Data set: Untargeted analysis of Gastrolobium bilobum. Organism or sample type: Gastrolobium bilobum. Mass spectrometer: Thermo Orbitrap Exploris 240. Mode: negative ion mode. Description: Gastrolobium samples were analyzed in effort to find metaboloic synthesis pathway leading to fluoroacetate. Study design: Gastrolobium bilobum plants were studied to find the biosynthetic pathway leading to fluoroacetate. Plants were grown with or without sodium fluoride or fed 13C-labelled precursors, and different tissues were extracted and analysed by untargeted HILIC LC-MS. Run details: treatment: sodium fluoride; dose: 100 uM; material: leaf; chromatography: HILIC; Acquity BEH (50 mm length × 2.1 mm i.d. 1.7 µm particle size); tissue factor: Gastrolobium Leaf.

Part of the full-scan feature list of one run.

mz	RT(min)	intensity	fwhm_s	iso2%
176.949	1.82	6.4e4	2	-
210.983	1.82	9.9e4	5	-
245.984	1.82	5.6e4	4	-
174.017	1.82	5.5e4	1	-
187.942	1.83	2.8e5	3	-
182.046	1.83	2.7e5	1	-
164.037	1.83	1.0e5	1	-
167.046	1.83	6.7e4	1	-
223.909	1.83	6.6e4	2	-
118.993	1.83	4.5e5	2	-
129.019	1.83	2.0e5	1	-
208.986	1.83	1.5e5	4	-
160.007	1.83	1.1e5	1	-
142.999	1.83	6.9e4	2	-
204.034	1.83	5.4e4	1	-
481.097	1.83	3.5e5	2	-
226.996	1.83	3.2e5	4	-
68.996	1.83	2.2e5	7	-
188.056	1.83	1.2e5	2	-
549.084	1.83	7.8e4	2	-
227.054	1.83	7.7e4	2	-
299.077	1.83	4.3e5	1	-
335.054	1.83	2.8e5	2	29
155.010	1.83	2.6e5	1	-
111.020	1.83	6.9e4	1	-
335.891	1.83	6.6e4	6	-
367.064	1.84	1.3e5	2	-
222.098	1.84	1.2e5	1	-
174.077	1.84	1.0e5	2	-
258.075	1.84	9.6e4	1	-
173.957	1.84	6.0e4	8	-
381.102	1.84	5.8e5	1	-
289.060	1.84	3.6e5	1	26
316.079	1.84	2.2e5	1	-
267.109	1.84	1.4e5	1	-
268.104	1.84	1.1e5	1	-
362.073	1.84	9.6e4	2	-
202.074	1.84	7.4e4	3	-
330.104	1.84	4.2e5	1	-
355.104	1.84	3.6e5	1	-
